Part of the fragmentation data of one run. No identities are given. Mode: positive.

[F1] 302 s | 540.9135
strong (>30%): 352.9488 354.9467 379.0314 381.0305 382.0317
medium (5-30%): 46.0075 84.0792 123.1185 153.0001 167.0166 181.0647 182.0709 200.9543 201.9527 210.0673 211.0878 274.0263 338.2076 339.2100 343.1755 348.2354 355.9519 357.2214 365.1927 380.0378 382.1024 386.1659 443.9792 444.9221 451.4999 459.0113 459.9402 461.9418 538.9133 539.0096 540.9137

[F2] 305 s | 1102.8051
strong (>30%): 560.8973 562.8965 564.8982
medium (5-30%): 249.1589 269.1296 315.1697 331.1164 357.1461 399.1959 413.2622 451.2674 460.0167 501.0422 536.2623 538.9263 541.9300 542.8969 543.9129 555.7001 561.8952 563.9000 565.8961 566.9095 580.9022 586.9037 621.3407 645.9888 665.3560 754.8489 767.8205 897.0657 898.9005 939.1287 961.5507 1006.2675 1069.9423

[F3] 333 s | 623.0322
strong (>30%): 540.0106 621.4213 623.0285
medium (5-30%): 125.9957 129.0034 142.0159 182.9713 206.9749 217.1375 274.9292 283.9507 289.9343 290.9330 291.9721 298.8564 305.9427 314.9049 331.0041 331.9541 332.9998 333.9495 352.9478 356.0910 393.9699 394.9750 395.9653 415.9695 455.9843 461.0275 475.9927 477.9918 498.9839 540.1135 541.0148 553.3639 558.0196

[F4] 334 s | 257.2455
strong (>30%): 158.0604 159.0677 172.0754 186.0918
medium (5-30%): 89.0406 92.0461 100.9880 105.0370 116.0457 119.0370 120.0433 121.1391 128.0501 130.0646 131.0038 144.0459 149.0125 158.0985 160.0390 162.0466 167.0703 173.0871 175.0654 177.0428 182.1092 184.0754 188.0695 189.0740 200.1075 214.1193 228.1438 242.1592
weak (<5%): 176.0787

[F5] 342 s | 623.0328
strong (>30%): 393.9698 540.0059 623.0305
medium (5-30%): 88.8796 97.9983 125.9927 165.9447 187.1089 203.9920 207.9604 209.0023 226.9808 243.9438 246.9209 327.9595 331.9612 347.1905 354.9487 371.9825 383.0166 385.1397 415.9771 447.1015 455.9879 457.9854 459.8896 475.9978 477.9898 541.0187 558.0114 558.9814 562.9692 565.9824 591.5612 602.0192 621.4211

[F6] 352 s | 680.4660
strong (>30%): 133.9655 170.0850 173.0428 210.0436 222.9318 222.9763 248.0808 248.8077 293.0263 343.2050 365.0560 369.1350 380.9182 400.8938 437.1865 451.0987 453.1796 480.0471 485.2965 495.2791 495.7349 501.0157 546.7769 560.2738 582.1844 589.3384 622.0264 628.1130 639.2116 643.0268 662.7694 667.1880 676.9484 677.6054 680.4679
medium (5-30%): 362.9966

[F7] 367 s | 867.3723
strong (>30%): 453.1678 454.1685
medium (5-30%): 207.9946 289.2480 298.0018 383.2730 392.1265 437.1973 438.1938 455.1678 693.1292
weak (<5%): 119.0849 130.0851 177.0986 185.1615 254.7185 282.1557 284.9603 297.1308 307.3003 370.1633 376.7745 379.6546 406.2130 437.2864 452.9120 453.9871 456.1693 456.5575 456.8888 458.0495 478.7808 502.9221 630.7565 661.5983 668.9250

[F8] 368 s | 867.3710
strong (>30%): 453.1668
medium (5-30%): 119.0826 129.1051 281.0375 339.1550 415.2123 437.1897 438.1923 442.4515 454.1684 455.1639 554.7399 694.5318
weak (<5%): 136.0766 241.8305 342.7447 397.1809 432.2253 447.1344 456.1705 456.3107 589.0680 606.9073 621.0732 678.9978 688.8959 702.7178 715.0015 720.9618 735.9086 751.1179 754.9691 770.0254 803.0664 804.9998 846.0793

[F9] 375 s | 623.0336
strong (>30%): 331.9527 477.9912 540.0086 558.0244 623.0292
medium (5-30%): 125.9894 182.9660 204.9808 225.9931 270.1937 277.1421 277.8010 286.9769 288.9384 300.9978 306.9519 309.9485 319.2019 324.7842 334.9550 353.9674 354.9474 382.8018 391.9806 413.9744 415.9687 425.9006 433.9736 435.7700 437.2069 478.9629 496.2480 516.0228 520.1900 538.4970 598.7711

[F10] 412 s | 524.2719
strong (>30%): 104.1103 184.0740 463.2196
medium (5-30%): 86.0944 113.0399 124.9368 127.0558 133.0836 142.9511 166.0701 167.9833 168.0175 185.0781 241.0277 263.1372 264.9881 276.1605 295.2206 299.9955 334.8057 339.2870 349.0039 391.1313 424.1104 431.8580 439.8926 461.1947 463.2889 464.2209 465.2377 470.0307 476.2137 481.2385 489.2152 522.3692 524.2762

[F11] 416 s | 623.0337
strong (>30%): 477.9861 540.0080 623.0337
medium (5-30%): 153.1244 155.1011 175.0751 182.9740 247.9272 269.9388 272.8731 283.0270 284.0144 293.1996 307.1365 316.9507 319.2185 351.9516 353.9449 380.7471 391.9830 413.9798 414.9691 415.9577 454.3550 455.9883 457.9790 475.9993 479.9901 483.2226 490.3011 494.0054 499.0949 519.0209 524.7245 558.0153 559.0245

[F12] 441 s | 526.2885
strong (>30%): 184.0734 465.2360
medium (5-30%): 57.0879 91.9853 133.9150 140.9545 142.9439 155.0097 167.9794 169.1170 172.1315 176.9902 184.0299 185.0753 199.1014 228.1172 242.2839 248.0810 250.1800 251.1746 252.2626 301.1431 329.2385 341.3035 342.3183 351.2990 359.2533 388.0357 411.2406 413.9823 445.2580 445.3460 465.2922 466.2420 483.2365 524.3795

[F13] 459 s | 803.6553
strong (>30%): 184.0753
medium (5-30%): 93.0732 138.0688 146.0718 169.0083 182.9554 185.0758 232.8337 277.2184 298.2453 320.1938 328.7335 339.9133 347.2567 364.7711 382.7282 395.1552 414.3056 423.3817 424.0445 430.7554 538.2206 544.3948 549.4248 593.1278 614.2952 646.0446 660.5828 661.6144 662.6075 662.6977 690.6346 742.5566 744.5730 785.6930 801.2144

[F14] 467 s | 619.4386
strong (>30%): 184.0728 415.9706 477.9854 540.0065 619.4362
medium (5-30%): 89.0256 95.0841 133.0811 156.0383 177.1301 188.0096 196.8691 224.9783 232.9185 252.2673 264.2669 269.9395 270.9818 294.3138 308.1790 321.2445 331.9527 350.9595 353.9525 355.2813 374.9781 393.9639 417.2561 433.1927 455.9886 457.9800 481.6770 509.1281 536.9620 558.0131 617.1409

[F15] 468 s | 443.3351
strong (>30%): 443.3345
medium (5-30%): 85.0627 102.0920 128.0729 178.9845 185.0209 198.2216 203.0621 204.0913 204.8559 209.0539 213.0506 226.9987 255.2455 272.1942 282.2221 283.2629 284.2644 285.2692 294.2289 298.2730 311.2475 312.7854 323.1925 340.3141 340.3461 341.3260 349.1339 364.2970 370.2322 381.3492 399.2321 428.2798 431.2056 440.5056 441.4156

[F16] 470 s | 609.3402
strong (>30%): 609.3404
medium (5-30%): 96.9287 109.1006 138.9064 155.1063 228.2073 279.1582 293.1592 310.3259 311.2510 342.2558 400.8026 467.3744 489.0526 517.2299 542.2824 575.4941
weak (<5%): 132.0194 173.0037 174.1298 182.0773 311.3422 341.1021 351.0009 354.9709 365.1664 372.2507 403.2538 425.1222 450.1370 468.4117 523.4102 535.0208 557.9288 590.4783 607.3403

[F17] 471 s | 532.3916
strong (>30%): 86.0999 87.0449 151.1045 235.1262 243.2859 435.2645 475.3163 532.3895
medium (5-30%): 142.9487 158.0438 161.0367 196.1254 205.0495 208.8872 209.1073 232.1217 253.2582 274.1393 282.2722 291.0223 309.2028 311.2510 321.2371 337.1339 343.2200 361.2303 366.3069 377.3034 382.8569 387.1825 410.4026 415.2371 421.2782 458.3688 478.2939 525.6592

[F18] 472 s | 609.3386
strong (>30%): 609.3386
medium (5-30%): 77.0806 91.0553 129.0984 159.1251 184.0742 185.9900 186.0144 222.8754 241.1294 251.1208 263.1628 286.1762 290.9272 295.1466 300.2949 323.2495 326.3160 340.2909 341.3148 343.2271 369.2000 370.3314 376.1495 449.3862 456.4298 463.3100 468.3683 481.3415 490.1606 495.4118 510.3896 593.4329 601.7521 606.4719 607.3160

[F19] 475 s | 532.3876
strong (>30%): 120.9706 221.2281 369.3294 532.3901
medium (5-30%): 121.1062 164.9343 185.0827 196.8606 209.2490 215.1415 226.9533 248.7667 272.9748 319.1911 338.3388 383.3230 419.0404 420.9184 455.2409 493.1794 527.0446 530.3950

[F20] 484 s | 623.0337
strong (>30%): 540.0071 558.0217 623.0341
medium (5-30%): 97.0187 135.0052 143.1079 166.0700 170.1239 184.0945 264.0989 264.2628 265.2688 281.1176 289.9414 292.1423 314.0769 340.3166 341.3185 351.9548 352.9437 361.1546 373.9822 379.9722 395.9650 415.9780 430.3843 435.9820 439.4130 458.0026 477.9916 482.2055 527.3968 540.9913 570.5355 620.4297 621.3857

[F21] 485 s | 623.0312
strong (>30%): 246.9267 264.2693 323.1100 353.9601 362.9888 393.9644 475.9918 477.9911 540.0071 623.0305
medium (5-30%): 125.9869 167.0191 184.0782 208.8841 230.0424 243.9371 247.9305 317.2057 326.1148 331.9533 351.9564 394.9773 411.2079 415.9728 416.0674 455.9794 461.3266 478.9873 479.9772 509.3795 541.0004 541.1298 551.0380 558.0203 581.3643 620.3848

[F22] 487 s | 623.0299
strong (>30%): 540.0062 558.0155 623.0361
medium (5-30%): 125.0049 125.9927 165.0136 167.9993 184.9774 246.9205 264.2740 289.9379 290.9389 291.9723 307.1924 311.2647 333.9366 338.3757 351.9597 383.3973 393.9604 395.9656 411.9822 415.9676 455.9890 458.9856 473.9256 475.9887 476.0161 477.9897 478.1021 517.9982 541.0235 541.9995 559.0103 559.0933 587.2843

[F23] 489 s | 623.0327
strong (>30%): 216.0056 228.9794 261.1062 264.2681 291.9482 349.9586 393.9716 475.3764 477.9907 540.0066 558.0189 623.0310
medium (5-30%): 109.0993 202.1052 253.2769 267.2643 269.9391 283.2848 287.9578 288.1771 305.9568 309.2165 331.9489 333.2649 333.9355 344.8789 353.2611 353.9522 354.0050 371.9627 417.0371 475.9897 479.9730 482.3712 484.4122 585.2532

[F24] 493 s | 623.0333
strong (>30%): 540.0063 623.0359
medium (5-30%): 121.9984 162.9747 183.1249 188.9650 204.9783 234.9224 247.9310 252.2689 256.8199 264.2665 267.2548 279.2345 282.2794 291.9420 331.9454 333.9442 339.3127 351.2946 373.9831 413.9661 413.9944 457.0248 459.2970 476.0028 477.9909 481.3811 509.0166 538.9592 541.0179 547.9957 558.0161 589.3050 619.4451 620.9005

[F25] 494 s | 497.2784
strong (>30%): 497.2809
medium (5-30%): 158.9221 167.9891 171.0664 184.0729 196.8637 215.1768 221.0925 222.9140 228.1591 239.1119 242.0718 250.2113 271.1260 278.2553 294.9896 297.8817 309.1234 364.1679 365.1624 370.0982 375.1979 413.2625 415.2571 421.2290 437.1907 441.2124 442.2228 443.2116 458.3600 469.3670 494.5407 495.3411

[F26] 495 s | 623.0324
strong (>30%): 247.2297 253.2767 264.2719 373.9626 456.0015 477.9877 537.2568 540.0088 623.0345
medium (5-30%): 125.9913 144.9973 148.8233 159.0999 205.9439 214.9929 277.1354 282.2851 289.9456 293.9148 310.9911 327.9480 329.1409 336.9619 339.3159 352.9546 356.1511 370.9702 391.9764 399.0488 415.9764 456.9973 466.3567 497.2581 541.0160 559.0130 599.2673

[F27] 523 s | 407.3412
strong (>30%): 184.0726 407.3384
medium (5-30%): 86.0943 93.0712 96.0889 123.1273 137.0523 139.1407 142.0421 160.9810 167.1064 185.0816 194.1923 195.1214 207.1353 218.1259 218.7988 223.1602 224.1056 264.2654 264.8196 265.2758 277.1424 320.1688 324.7342 333.3338 335.2201 337.2905 338.3829 347.2862 347.3121 367.8336 368.3333 371.2154 405.1669 405.3613

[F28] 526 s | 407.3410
strong (>30%): 407.3419
medium (5-30%): 65.9795 86.0961 124.9991 142.9960 167.0653 178.0308 182.0843 183.0817 183.9461 184.0736 184.8882 185.0856 191.1737 191.9908 193.0748 195.0770 249.9440 264.2700 293.2440 293.3018 317.2835 321.2403
weak (<5%): 317.2340

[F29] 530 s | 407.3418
strong (>30%): 184.0744 250.1762 407.3405
medium (5-30%): 86.0943 103.0843 120.9357 150.0946 151.1043 155.0145 156.9833 159.0348 178.1176 184.1429 185.0855 188.9894 209.0680 221.1721 223.1662 239.0563 248.2091 251.2404 264.2663 265.2706 299.9400 332.0502 348.2203 363.2122 368.3943 375.2400 386.3415 389.3363 405.2636 405.2956 405.3376 405.3486 405.3917

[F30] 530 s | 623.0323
strong (>30%): 106.0520 107.9644 125.9869 178.1369 191.0390 264.2687 265.2686 287.9554 295.1909 309.9509 331.9633 393.9729 455.9851 475.9966 477.9880 540.0097 558.0140 620.3797 623.0274
medium (5-30%): 185.9465 289.9445 329.9562 348.2388 349.9733 350.3490 351.9620 353.9485 363.3373 397.9854 429.2342 440.3704 456.0432 456.9861 493.9922 510.8026 620.5530

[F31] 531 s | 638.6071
strong (>30%): 184.0727 264.2680
medium (5-30%): 65.9391 98.9825 125.0002 127.1453 159.9913 184.1114 185.0785 191.0500 204.9239 237.0322 250.2929 252.2719 253.0174 261.1093 265.2620 277.1624 282.2801 283.2852 285.9541 304.8347 309.1849 322.1958 384.2773 384.7334 393.9981 521.2991 522.9957 582.3568 583.3502 584.3636 590.5837 602.5762 635.3672 636.3898

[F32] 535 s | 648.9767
strong (>30%): 264.2695
medium (5-30%): 89.0595 117.0926 156.1353 157.1280 159.1402 166.9319 175.1329 176.1314 178.8834 181.9137 233.1814 253.2771 256.0814 264.3154 264.9492 265.2746 282.2847 413.2585 417.1348 473.3423 489.3294 500.1753 506.3963 508.2679 567.0227 598.1153 612.4493 615.6116 626.9585 631.6432 632.6306 646.5147 646.6064 647.2935 647.4395

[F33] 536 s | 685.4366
strong (>30%): 184.0733 685.4337
medium (5-30%): 97.1226 120.9643 123.1186 125.1451 138.8315 171.0276 184.0380 186.0739 233.1799 262.2255 282.0986 293.1661 301.2156 327.1787 327.7003 329.8340 330.1698 353.2760 359.1968 373.2947 389.2153 398.8589 415.2574 485.5554 487.2476 497.2858 498.4033 523.4557 555.3729 588.4899 617.5074 633.3956 682.3957 683.3619

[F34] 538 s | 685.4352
strong (>30%): 685.4338
medium (5-30%): 118.0891 119.0849 121.1086 175.1411 184.0745 205.1177 221.1694 222.1401 229.1601 248.1248 265.2794 272.2696 279.1248 289.1601 337.1265 346.1132 349.2118 355.0720 381.2831 389.2033 393.2097 449.1336 459.3480 469.2466 483.4024 498.2744 515.2966 547.4652 551.3231 553.3296 591.5364 591.5703 598.8691 608.4024 682.2863

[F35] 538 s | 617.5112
strong (>30%): 539.9932 615.5834 617.5076
medium (5-30%): 111.0472 149.0977 165.0801 184.0714 222.9883 225.1634 255.0740 261.9229 264.2731 282.2755 284.8227 285.2422 302.2099 309.9197 331.9528 331.9962 351.9623 370.3469 393.1940 397.3753 411.3856 419.2771 455.9842 473.3203 477.8243 477.9854 517.3150 538.2993 558.0084 575.3413 583.4516 614.5320 615.1678

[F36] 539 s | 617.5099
strong (>30%): 83.0870 106.0501 150.0945 162.0523 184.0739 188.0071 197.1260 219.1726 234.9894 238.0527 238.1079 248.9835 279.9558 282.2054 307.1508 311.9387 331.9528 339.2798 350.3495 383.1408 391.9612 393.9788 413.9813 490.2886 497.3918 509.3396 540.0087 540.0811 557.4154 559.5168 560.0201 561.3663 597.3281 600.7289 615.5865 617.5059

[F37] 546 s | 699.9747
strong (>30%): 184.0746
medium (5-30%): 117.0913 144.0749 157.1052 173.9880 175.1292 176.1395 203.1238 233.1757 260.1562 265.2532 301.2256 351.0117 351.3023 366.2380 371.2384 395.3053 462.3262 471.0133 476.0397 476.2262 483.3365 502.4938 505.3407 514.4347 518.5095 541.2222 563.4950 578.5208 582.6063 603.5500 605.5533 626.2907 679.3500 697.2586 697.4878

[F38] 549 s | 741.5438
strong (>30%): 164.0090 381.2981 382.2988 599.4984 600.4982 697.4758
medium (5-30%): 47.0024 117.0758 120.9684 145.8122 261.1508 306.2825 308.2276 314.2701 332.9996 337.2901 338.0974 341.2995 381.3405 383.2958 385.2361 413.2617 441.2893 442.2377 554.3412 558.4785 564.5108 577.5160 578.5247 595.6421 603.4834 603.5297 682.4742 683.4990 698.4701 741.5405

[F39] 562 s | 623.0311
strong (>30%): 264.2707 604.5968 623.0255
medium (5-30%): 57.9789 115.0777 138.0711 184.0812 218.0847 227.2020 247.2453 252.2654 253.2862 255.0863 265.2705 275.2392 282.2880 285.8498 338.3024 339.2903 353.2683 353.9337 381.2943 416.2497 539.2122 540.0203 574.5970 576.6096 577.5217 586.2823 599.9147 605.6071 606.6110 619.4442 620.3724 621.3603 621.4111

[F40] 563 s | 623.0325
strong (>30%): 264.2690 540.0086 623.0294
medium (5-30%): 107.0843 117.0889 158.8319 184.0728 227.9910 247.9400 252.2695 255.1723 265.2752 280.9510 282.2787 284.2560 287.9426 289.9380 290.9286 329.7291 331.9563 353.9620 354.9633 391.9765 413.9739 415.9769 455.9809 474.2937 475.9868 477.9854 516.2220 535.2964 541.0029 558.0131 620.2070 620.3671 621.4140

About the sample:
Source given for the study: Homo sapiens
MS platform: maXis
Preparation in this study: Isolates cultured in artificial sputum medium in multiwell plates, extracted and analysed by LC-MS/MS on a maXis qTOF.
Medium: artificial sputum medium
Material: culture
Dataset: CF Strains ASM Media
Accession: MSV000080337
